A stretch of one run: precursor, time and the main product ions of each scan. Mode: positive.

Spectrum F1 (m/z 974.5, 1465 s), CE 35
MZ:557.5 i:0.02; MZ:603.5 i:0.03; MZ:668.6 i:0.03; MZ:685.6 i:0.03; MZ:699.3 i:0.04; MZ:700.4 i:0.03; MZ:717.5 i:0.14; MZ:742.4 i:0.02; MZ:802.6 i:0.02; MZ:810.6 i:0.03; MZ:827.8 i:0.08; MZ:828.6 i:0.34; MZ:829.5 i:0.04; MZ:845.7 i:0.46; MZ:846.5 i:1.00; MZ:883.6 i:0.03; MZ:910.4 i:0.02; MZ:930.7 i:0.04; MZ:938.8 i:0.04; MZ:939.6 i:0.06; MZ:942.3 i:0.05; MZ:955.9 i:0.07; MZ:956.6 i:0.66; MZ:957.6 i:0.15

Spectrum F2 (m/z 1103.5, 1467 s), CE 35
MZ:685.5 i:0.03; MZ:699.5 i:0.04; MZ:717.5 i:0.14; MZ:742.5 i:0.02; MZ:759.5 i:0.10; MZ:827.6 i:0.03; MZ:828.5 i:0.05; MZ:845.5 i:0.33; MZ:846.5 i:0.06; MZ:928.5 i:0.02; MZ:931.5 i:0.03; MZ:939.5 i:0.03; MZ:946.7 i:0.02; MZ:956.6 i:0.05; MZ:957.5 i:0.33; MZ:958.4 i:0.03; MZ:974.9 i:0.32; MZ:975.6 i:1.00; MZ:1041.6 i:0.03; MZ:1042.7 i:0.04; MZ:1043.6 i:0.03; MZ:1059.7 i:0.07; MZ:1067.8 i:0.05; MZ:1068.7 i:0.07; MZ:1069.7 i:0.02; MZ:1084.9 i:0.20; MZ:1085.6 i:0.73; MZ:1086.7 i:0.18

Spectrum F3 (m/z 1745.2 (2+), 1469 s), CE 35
MZ:657.2 i:0.06; MZ:932.8 i:0.10; MZ:1055.4 i:0.13; MZ:1117.3 i:0.06; MZ:1124.5 i:0.09; MZ:1198.4 i:0.04; MZ:1336.0 i:0.14; MZ:1373.3 i:0.12; MZ:1380.7 i:0.10; MZ:1417.0 i:0.04; MZ:1436.5 i:0.04; MZ:1453.9 i:1.00; MZ:1487.7 i:0.27; MZ:1526.8 i:0.04; MZ:1599.4 i:0.56; MZ:1600.8 i:0.14; MZ:1663.5 i:0.13

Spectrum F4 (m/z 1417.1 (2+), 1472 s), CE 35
MZ:657.2 i:0.06; MZ:935.0 i:0.08; MZ:1008.0 i:0.07; MZ:1016.0 i:0.08; MZ:1055.4 i:0.05; MZ:1088.9 i:0.14; MZ:1117.4 i:0.07; MZ:1138.6 i:0.03; MZ:1190.5 i:0.11; MZ:1198.4 i:0.42; MZ:1199.4 i:0.03; MZ:1271.5 i:1.00; MZ:1272.3 i:0.06; MZ:1273.2 i:0.03; MZ:1305.6 i:0.04; MZ:1341.7 i:0.37; MZ:1343.8 i:0.04; MZ:1451.7 i:0.05; MZ:1487.8 i:0.39; MZ:1544.7 i:0.03; MZ:1690.8 i:0.03; MZ:1868.8 i:0.12

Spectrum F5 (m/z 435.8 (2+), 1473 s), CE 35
MZ:426.9 i:0.17; MZ:472.4 i:0.05; MZ:571.4 i:0.03; MZ:672.6 i:0.18; MZ:673.5 i:0.02; MZ:725.5 i:0.03; MZ:743.5 i:1.00; MZ:744.5 i:0.12

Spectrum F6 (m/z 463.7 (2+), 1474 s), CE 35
MZ:175.1 i:0.10; MZ:220.0 i:0.03; MZ:229.1 i:0.04; MZ:237.1 i:0.12; MZ:276.2 i:0.07; MZ:300.3 i:0.30; MZ:332.3 i:0.04; MZ:340.7 i:0.03; MZ:349.7 i:1.00; MZ:350.3 i:0.17; MZ:383.2 i:0.08; MZ:384.3 i:0.05; MZ:407.4 i:0.23; MZ:419.3 i:0.03; MZ:427.3 i:0.03; MZ:428.3 i:0.04; MZ:429.3 i:0.03; MZ:437.3 i:0.06; MZ:444.2 i:0.04; MZ:445.3 i:0.09; MZ:446.2 i:0.05; MZ:455.0 i:0.33; MZ:599.4 i:0.30; MZ:600.5 i:0.08; MZ:651.4 i:0.04; MZ:698.5 i:0.13; MZ:699.5 i:0.04; MZ:813.5 i:0.05

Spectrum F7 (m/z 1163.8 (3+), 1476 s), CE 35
MZ:461.3 i:0.07; MZ:609.2 i:0.07; MZ:625.4 i:0.08; MZ:720.2 i:0.07; MZ:740.1 i:0.10; MZ:859.7 i:0.11; MZ:887.6 i:0.08; MZ:907.5 i:0.08; MZ:972.3 i:0.08; MZ:981.7 i:0.12; MZ:1002.6 i:0.08; MZ:1007.5 i:0.18; MZ:1017.6 i:0.15; MZ:1036.0 i:0.13; MZ:1036.7 i:0.16; MZ:1065.6 i:0.12; MZ:1088.3 i:0.09; MZ:1099.6 i:0.24; MZ:1100.6 i:0.14; MZ:1103.7 i:0.19; MZ:1104.4 i:0.08; MZ:1120.6 i:0.12; MZ:1127.7 i:0.34; MZ:1128.9 i:0.12; MZ:1133.8 i:0.09; MZ:1145.5 i:0.92; MZ:1146.7 i:1.00; MZ:1147.7 i:0.09

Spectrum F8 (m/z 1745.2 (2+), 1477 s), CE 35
MZ:657.6 i:0.04; MZ:1055.4 i:0.04; MZ:1088.8 i:0.03; MZ:1117.9 i:0.07; MZ:1190.2 i:0.04; MZ:1191.0 i:0.03; MZ:1271.5 i:0.36; MZ:1272.1 i:0.11; MZ:1305.8 i:0.05; MZ:1341.7 i:0.17; MZ:1373.5 i:0.07; MZ:1381.2 i:0.25; MZ:1417.4 i:0.18; MZ:1454.0 i:0.86; MZ:1454.6 i:0.37; MZ:1484.4 i:0.04; MZ:1487.7 i:0.32; MZ:1488.7 i:0.08; MZ:1526.9 i:0.04; MZ:1544.6 i:0.03; MZ:1562.9 i:0.03; MZ:1599.7 i:1.00; MZ:1601.0 i:0.04; MZ:1603.4 i:0.04; MZ:1672.9 i:0.04; MZ:1691.7 i:0.03; MZ:1868.7 i:0.08; MZ:1869.6 i:0.04

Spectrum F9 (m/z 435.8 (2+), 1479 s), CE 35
MZ:426.8 i:0.18; MZ:472.3 i:0.06; MZ:571.4 i:0.02; MZ:672.5 i:0.17; MZ:725.5 i:0.04; MZ:743.5 i:1.00; MZ:744.6 i:0.06

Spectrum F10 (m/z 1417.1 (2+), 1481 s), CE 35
MZ:657.3 i:0.04; MZ:934.9 i:0.05; MZ:1007.9 i:0.05; MZ:1016.0 i:0.09; MZ:1055.3 i:0.05; MZ:1089.0 i:0.21; MZ:1117.4 i:0.14; MZ:1138.6 i:0.04; MZ:1190.4 i:0.11; MZ:1198.4 i:0.48; MZ:1199.4 i:0.03; MZ:1222.8 i:0.04; MZ:1271.5 i:1.00; MZ:1272.5 i:0.08; MZ:1273.7 i:0.02; MZ:1305.6 i:0.04; MZ:1336.0 i:0.02; MZ:1341.7 i:0.36; MZ:1343.8 i:0.06; MZ:1346.2 i:0.02; MZ:1398.8 i:0.03; MZ:1451.7 i:0.05; MZ:1487.8 i:0.42; MZ:1690.6 i:0.02; MZ:1868.9 i:0.09

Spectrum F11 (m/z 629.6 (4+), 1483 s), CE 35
MZ:554.6 i:0.11; MZ:726.1 i:0.09; MZ:758.0 i:0.06; MZ:763.8 i:1.00; MZ:782.8 i:0.04; MZ:804.9 i:0.05; MZ:831.1 i:0.07; MZ:831.7 i:0.05; MZ:855.5 i:0.03

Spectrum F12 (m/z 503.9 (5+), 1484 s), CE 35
MZ:200.0 i:0.07; MZ:228.0 i:0.05; MZ:416.2 i:0.05; MZ:428.0 i:0.04; MZ:522.2 i:0.03; MZ:540.4 i:0.03; MZ:542.0 i:0.08; MZ:544.8 i:0.05; MZ:548.7 i:0.06; MZ:554.6 i:0.25; MZ:568.7 i:0.31; MZ:573.1 i:1.00; MZ:591.6 i:0.15; MZ:592.7 i:0.02; MZ:601.4 i:0.02; MZ:603.9 i:0.06; MZ:609.6 i:0.04; MZ:617.1 i:0.09; MZ:618.2 i:0.03; MZ:628.4 i:0.06; MZ:641.1 i:0.08; MZ:668.1 i:0.02; MZ:767.1 i:0.04; MZ:782.7 i:0.02; MZ:831.8 i:0.02

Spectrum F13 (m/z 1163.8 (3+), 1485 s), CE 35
MZ:540.3 i:0.11; MZ:588.3 i:0.08; MZ:607.4 i:0.09; MZ:611.5 i:0.09; MZ:624.3 i:0.08; MZ:721.7 i:0.08; MZ:740.5 i:0.17; MZ:889.5 i:0.13; MZ:946.5 i:0.17; MZ:1000.5 i:0.09; MZ:1001.6 i:0.08; MZ:1007.7 i:0.18; MZ:1017.3 i:0.13; MZ:1018.8 i:0.09; MZ:1035.6 i:0.28; MZ:1065.0 i:0.11; MZ:1066.7 i:0.08; MZ:1070.4 i:0.10; MZ:1099.6 i:0.15; MZ:1100.6 i:0.09; MZ:1120.6 i:0.13; MZ:1128.8 i:0.11; MZ:1145.6 i:1.00; MZ:1146.6 i:0.56; MZ:1270.4 i:0.11; MZ:1335.1 i:0.07; MZ:1336.1 i:0.09; MZ:1416.9 i:0.14

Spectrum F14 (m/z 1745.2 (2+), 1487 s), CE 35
MZ:547.3 i:0.10; MZ:858.2 i:0.05; MZ:1088.5 i:0.17; MZ:1138.8 i:0.05; MZ:1197.5 i:0.45; MZ:1275.0 i:0.05; MZ:1275.7 i:0.15; MZ:1339.4 i:0.11; MZ:1381.1 i:0.06; MZ:1432.9 i:0.12; MZ:1453.6 i:0.07; MZ:1454.2 i:0.14; MZ:1485.8 i:0.10; MZ:1521.4 i:0.33; MZ:1559.0 i:0.23; MZ:1598.5 i:1.00; MZ:1599.2 i:0.36; MZ:1658.8 i:0.17; MZ:1671.5 i:0.23; MZ:1698.3 i:0.10; MZ:1708.8 i:0.29; MZ:1726.6 i:0.10

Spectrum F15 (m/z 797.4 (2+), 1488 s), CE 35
MZ:400.2 i:0.19; MZ:515.2 i:0.40; MZ:516.3 i:0.10; MZ:517.4 i:0.11; MZ:550.4 i:0.07; MZ:557.4 i:0.11; MZ:559.6 i:0.09; MZ:614.8 i:0.10; MZ:624.1 i:0.16; MZ:680.6 i:0.48; MZ:681.6 i:0.08; MZ:685.5 i:0.63; MZ:686.5 i:0.13; MZ:724.5 i:0.17; MZ:725.5 i:0.08; MZ:735.4 i:0.09; MZ:762.3 i:0.20; MZ:778.6 i:0.40; MZ:779.5 i:1.00; MZ:780.5 i:0.33; MZ:788.6 i:0.08; MZ:859.6 i:0.57; MZ:860.6 i:0.15; MZ:988.6 i:0.35; MZ:989.7 i:0.12; MZ:1117.6 i:0.36; MZ:1118.7 i:0.12; MZ:1246.7 i:0.20

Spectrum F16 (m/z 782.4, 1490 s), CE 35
MZ:288.2 i:0.13; MZ:298.0 i:0.23; MZ:315.2 i:0.15; MZ:316.2 i:0.15; MZ:333.2 i:1.00; MZ:334.1 i:0.15; MZ:414.2 i:0.21; MZ:415.2 i:0.12; MZ:432.1 i:0.44; MZ:444.1 i:0.28; MZ:450.2 i:0.28; MZ:480.3 i:0.60; MZ:489.2 i:0.25; MZ:501.2 i:0.14; MZ:551.3 i:0.13; MZ:573.3 i:0.19; MZ:590.4 i:0.11; MZ:591.3 i:0.46; MZ:592.4 i:0.13; MZ:600.2 i:0.52; MZ:601.3 i:0.14; MZ:608.3 i:0.68; MZ:618.3 i:0.78; MZ:636.3 i:0.93; MZ:729.4 i:0.13; MZ:746.4 i:0.10; MZ:747.4 i:0.19; MZ:764.4 i:0.86

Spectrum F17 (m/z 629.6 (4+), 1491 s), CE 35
MZ:200.1 i:0.03; MZ:554.6 i:0.12; MZ:581.5 i:0.03; MZ:611.4 i:0.03; MZ:726.0 i:0.09; MZ:757.9 i:0.06; MZ:763.8 i:1.00; MZ:782.5 i:0.02; MZ:804.7 i:0.05; MZ:831.0 i:0.07; MZ:831.8 i:0.06; MZ:855.6 i:0.03

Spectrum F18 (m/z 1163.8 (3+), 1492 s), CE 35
MZ:366.3 i:0.10; MZ:657.1 i:0.17; MZ:886.8 i:0.09; MZ:946.4 i:0.13; MZ:981.5 i:0.10; MZ:1017.8 i:0.13; MZ:1035.5 i:0.11; MZ:1059.0 i:0.12; MZ:1066.6 i:0.16; MZ:1070.6 i:0.15; MZ:1099.5 i:0.33; MZ:1103.5 i:0.15; MZ:1120.3 i:0.10; MZ:1121.0 i:0.10; MZ:1145.5 i:0.83; MZ:1146.6 i:0.39; MZ:1270.7 i:0.46; MZ:1271.6 i:0.37; MZ:1335.0 i:0.23; MZ:1336.0 i:0.33; MZ:1338.5 i:0.13; MZ:1342.9 i:0.12; MZ:1344.0 i:0.31; MZ:1380.5 i:0.11; MZ:1416.2 i:1.00; MZ:1417.0 i:0.88; MZ:1453.4 i:0.29; MZ:1598.7 i:0.15

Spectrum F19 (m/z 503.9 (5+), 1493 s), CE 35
MZ:200.1 i:0.06; MZ:228.0 i:0.04; MZ:249.1 i:0.04; MZ:280.9 i:0.04; MZ:416.2 i:0.04; MZ:485.3 i:0.05; MZ:486.3 i:0.07; MZ:522.2 i:0.04; MZ:541.8 i:0.05; MZ:542.5 i:0.04; MZ:544.7 i:0.04; MZ:548.6 i:0.05; MZ:553.1 i:0.04; MZ:554.3 i:0.10; MZ:554.9 i:0.14; MZ:568.7 i:0.30; MZ:573.2 i:1.00; MZ:574.3 i:0.04; MZ:591.3 i:0.08; MZ:592.1 i:0.07; MZ:604.0 i:0.05; MZ:608.1 i:0.07; MZ:617.1 i:0.35; MZ:618.1 i:0.08; MZ:628.4 i:0.05; MZ:641.2 i:0.06; MZ:782.8 i:0.04; MZ:791.5 i:0.07

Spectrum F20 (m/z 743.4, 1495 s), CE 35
MZ:254.1 i:0.04; MZ:255.2 i:0.21; MZ:272.1 i:0.14; MZ:320.2 i:0.16; MZ:326.1 i:0.02; MZ:337.1 i:0.13; MZ:341.1 i:0.04; MZ:355.2 i:0.04; MZ:368.3 i:0.05; MZ:385.4 i:0.05; MZ:408.2 i:0.03; MZ:409.2 i:0.03; MZ:426.1 i:0.03; MZ:436.1 i:0.14; MZ:454.1 i:0.11; MZ:472.4 i:0.08; MZ:571.4 i:0.05; MZ:627.4 i:0.09; MZ:628.4 i:0.02; MZ:654.5 i:0.03; MZ:664.5 i:0.05; MZ:681.3 i:0.06; MZ:699.5 i:0.49; MZ:707.3 i:0.06; MZ:708.4 i:0.04; MZ:713.5 i:0.08; MZ:725.4 i:1.00; MZ:726.5 i:0.17

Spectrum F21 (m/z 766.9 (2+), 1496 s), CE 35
MZ:239.2 i:0.05; MZ:303.2 i:0.05; MZ:402.4 i:0.10; MZ:537.3 i:0.05; MZ:554.3 i:0.07; MZ:555.4 i:0.07; MZ:565.3 i:0.14; MZ:625.4 i:0.06; MZ:626.3 i:0.10; MZ:638.8 i:0.05; MZ:719.3 i:0.05; MZ:737.5 i:0.18; MZ:743.5 i:0.06; MZ:744.5 i:0.11; MZ:749.3 i:0.25; MZ:754.4 i:0.18; MZ:755.4 i:0.25; MZ:758.0 i:1.00; MZ:758.6 i:0.13; MZ:761.7 i:0.13; MZ:890.6 i:0.30; MZ:951.6 i:0.06; MZ:961.5 i:0.35; MZ:1090.6 i:0.21; MZ:1114.6 i:0.08; MZ:1213.5 i:0.06; MZ:1276.7 i:0.48; MZ:1277.8 i:0.06

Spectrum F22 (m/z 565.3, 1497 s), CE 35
MZ:171.1 i:0.03; MZ:175.1 i:0.24; MZ:208.1 i:0.03; MZ:224.3 i:0.03; MZ:225.1 i:0.11; MZ:226.1 i:0.07; MZ:235.1 i:0.16; MZ:243.2 i:0.03; MZ:251.2 i:0.06; MZ:252.2 i:0.09; MZ:263.2 i:0.09; MZ:268.2 i:0.21; MZ:269.1 i:0.14; MZ:285.2 i:0.05; MZ:286.1 i:0.44; MZ:303.2 i:0.08; MZ:321.1 i:0.10; MZ:373.2 i:0.03; MZ:385.3 i:0.04; MZ:391.2 i:0.11; MZ:402.2 i:0.04; MZ:432.3 i:0.04; MZ:513.3 i:0.06; MZ:514.3 i:0.10; MZ:530.3 i:0.31; MZ:531.3 i:0.14; MZ:547.8 i:0.42; MZ:548.5 i:1.00

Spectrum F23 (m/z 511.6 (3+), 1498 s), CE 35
MZ:283.3 i:0.04; MZ:303.1 i:0.04; MZ:368.8 i:0.04; MZ:377.7 i:0.09; MZ:378.3 i:0.03; MZ:381.4 i:1.00; MZ:386.8 i:0.11; MZ:402.3 i:0.09; MZ:426.2 i:0.04; MZ:427.1 i:0.03; MZ:435.4 i:0.03; MZ:462.0 i:0.03; MZ:476.0 i:0.12; MZ:484.9 i:0.14; MZ:499.8 i:0.08; MZ:557.5 i:0.03; MZ:565.4 i:0.38; MZ:566.5 i:0.10; MZ:626.3 i:0.03; MZ:664.5 i:0.05; MZ:754.5 i:0.14; MZ:755.4 i:0.14; MZ:756.5 i:0.03; MZ:758.7 i:0.04; MZ:761.5 i:0.25; MZ:762.5 i:0.05; MZ:772.4 i:0.23; MZ:773.5 i:0.04

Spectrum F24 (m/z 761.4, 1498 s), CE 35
MZ:235.1 i:0.07; MZ:263.1 i:0.05; MZ:268.2 i:0.05; MZ:286.2 i:0.10; MZ:360.1 i:0.42; MZ:368.3 i:0.04; MZ:385.3 i:0.07; MZ:391.2 i:0.05; MZ:402.3 i:0.06; MZ:431.3 i:0.26; MZ:443.2 i:0.04; MZ:459.2 i:0.25; MZ:471.2 i:0.06; MZ:476.3 i:0.05; MZ:548.4 i:0.21; MZ:565.4 i:0.09; MZ:569.3 i:0.08; MZ:587.3 i:0.25; MZ:604.4 i:0.05; MZ:605.5 i:0.05; MZ:664.5 i:0.05; MZ:674.4 i:0.04; MZ:701.4 i:0.18; MZ:726.4 i:0.06; MZ:727.5 i:0.08; MZ:742.9 i:0.05; MZ:743.7 i:0.68; MZ:744.5 i:1.00

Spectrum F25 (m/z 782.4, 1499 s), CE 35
MZ:288.2 i:0.10; MZ:298.2 i:0.24; MZ:315.1 i:0.13; MZ:316.1 i:0.15; MZ:333.2 i:1.00; MZ:334.2 i:0.21; MZ:414.3 i:0.21; MZ:415.2 i:0.12; MZ:432.1 i:0.44; MZ:444.2 i:0.30; MZ:450.2 i:0.27; MZ:480.3 i:0.60; MZ:489.3 i:0.25; MZ:501.2 i:0.13; MZ:551.3 i:0.13; MZ:573.4 i:0.15; MZ:591.3 i:0.52; MZ:592.3 i:0.15; MZ:600.2 i:0.56; MZ:608.3 i:0.75; MZ:618.3 i:0.87; MZ:636.3 i:0.86; MZ:729.4 i:0.11; MZ:734.4 i:0.12; MZ:746.4 i:0.13; MZ:747.4 i:0.15; MZ:763.9 i:0.25; MZ:764.5 i:0.57

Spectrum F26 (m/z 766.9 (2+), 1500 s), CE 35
MZ:239.2 i:0.07; MZ:402.3 i:0.10; MZ:537.2 i:0.06; MZ:554.4 i:0.07; MZ:555.3 i:0.06; MZ:565.4 i:0.13; MZ:625.5 i:0.07; MZ:626.4 i:0.08; MZ:638.8 i:0.04; MZ:719.3 i:0.04; MZ:737.3 i:0.20; MZ:743.5 i:0.05; MZ:744.4 i:0.12; MZ:749.4 i:0.18; MZ:750.1 i:0.04; MZ:754.5 i:0.18; MZ:755.4 i:0.23; MZ:758.0 i:1.00; MZ:761.5 i:0.14; MZ:890.5 i:0.30; MZ:951.5 i:0.07; MZ:961.6 i:0.33; MZ:1090.6 i:0.20; MZ:1114.6 i:0.08; MZ:1213.6 i:0.05; MZ:1276.7 i:0.46; MZ:1277.7 i:0.05; MZ:1341.6 i:0.04

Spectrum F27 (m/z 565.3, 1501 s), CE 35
MZ:171.0 i:0.02; MZ:175.2 i:0.21; MZ:208.2 i:0.03; MZ:225.1 i:0.09; MZ:226.0 i:0.06; MZ:235.2 i:0.12; MZ:243.1 i:0.03; MZ:251.1 i:0.05; MZ:252.1 i:0.07; MZ:263.1 i:0.08; MZ:268.1 i:0.20; MZ:269.2 i:0.11; MZ:286.0 i:0.39; MZ:303.2 i:0.07; MZ:321.2 i:0.08; MZ:373.2 i:0.02; MZ:385.2 i:0.04; MZ:391.2 i:0.11; MZ:402.2 i:0.03; MZ:432.4 i:0.02; MZ:513.5 i:0.05; MZ:514.4 i:0.07; MZ:523.4 i:0.02; MZ:530.3 i:0.27; MZ:531.3 i:0.12; MZ:547.6 i:0.19; MZ:548.4 i:1.00

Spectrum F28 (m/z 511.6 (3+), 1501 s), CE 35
MZ:283.2 i:0.05; MZ:303.1 i:0.05; MZ:354.9 i:0.03; MZ:368.9 i:0.04; MZ:377.8 i:0.14; MZ:381.4 i:1.00; MZ:386.8 i:0.11; MZ:402.2 i:0.10; MZ:426.6 i:0.04; MZ:435.4 i:0.04; MZ:462.0 i:0.03; MZ:470.8 i:0.03; MZ:476.0 i:0.12; MZ:484.8 i:0.14; MZ:499.8 i:0.09; MZ:557.6 i:0.04; MZ:565.4 i:0.38; MZ:566.5 i:0.10; MZ:626.4 i:0.03; MZ:664.4 i:0.05; MZ:754.5 i:0.15; MZ:755.4 i:0.15; MZ:756.4 i:0.03; MZ:758.5 i:0.04; MZ:761.5 i:0.27; MZ:762.6 i:0.06; MZ:772.4 i:0.23; MZ:773.6 i:0.04

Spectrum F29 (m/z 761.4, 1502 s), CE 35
MZ:235.1 i:0.07; MZ:263.2 i:0.04; MZ:286.1 i:0.10; MZ:303.1 i:0.04; MZ:360.1 i:0.39; MZ:385.3 i:0.07; MZ:391.2 i:0.07; MZ:402.3 i:0.04; MZ:431.2 i:0.21; MZ:459.1 i:0.23; MZ:470.5 i:0.04; MZ:471.2 i:0.05; MZ:476.4 i:0.05; MZ:541.6 i:0.04; MZ:548.3 i:0.19; MZ:565.4 i:0.09; MZ:569.3 i:0.08; MZ:587.2 i:0.25; MZ:604.4 i:0.05; MZ:605.4 i:0.04; MZ:664.5 i:0.04; MZ:674.4 i:0.04; MZ:701.4 i:0.17; MZ:726.6 i:0.06; MZ:727.4 i:0.08; MZ:742.9 i:0.04; MZ:743.7 i:0.56; MZ:744.5 i:1.00

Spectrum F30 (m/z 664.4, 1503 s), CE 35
MZ:211.1 i:0.04; MZ:225.2 i:0.08; MZ:226.1 i:0.04; MZ:228.1 i:0.09; MZ:235.1 i:0.15; MZ:251.0 i:0.04; MZ:252.1 i:0.05; MZ:263.1 i:0.27; MZ:268.2 i:0.13; MZ:269.1 i:0.07; MZ:285.5 i:0.03; MZ:286.2 i:0.28; MZ:303.2 i:0.06; MZ:350.3 i:0.05; MZ:362.3 i:0.07; MZ:367.3 i:0.09; MZ:368.2 i:0.24; MZ:379.2 i:0.04; MZ:385.2 i:0.32; MZ:391.3 i:0.04; MZ:402.3 i:0.09; MZ:490.2 i:0.05; MZ:548.3 i:0.12; MZ:565.5 i:0.04; MZ:629.5 i:0.07; MZ:630.5 i:0.13; MZ:646.4 i:0.24; MZ:647.4 i:1.00

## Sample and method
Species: Homo sapiens
Acquired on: Thermo LTQ XL
Fraction: gel slice E
Material: sweat
Treatment: exercise on treadmill
Method: gel loaded with 2ug_Protein
This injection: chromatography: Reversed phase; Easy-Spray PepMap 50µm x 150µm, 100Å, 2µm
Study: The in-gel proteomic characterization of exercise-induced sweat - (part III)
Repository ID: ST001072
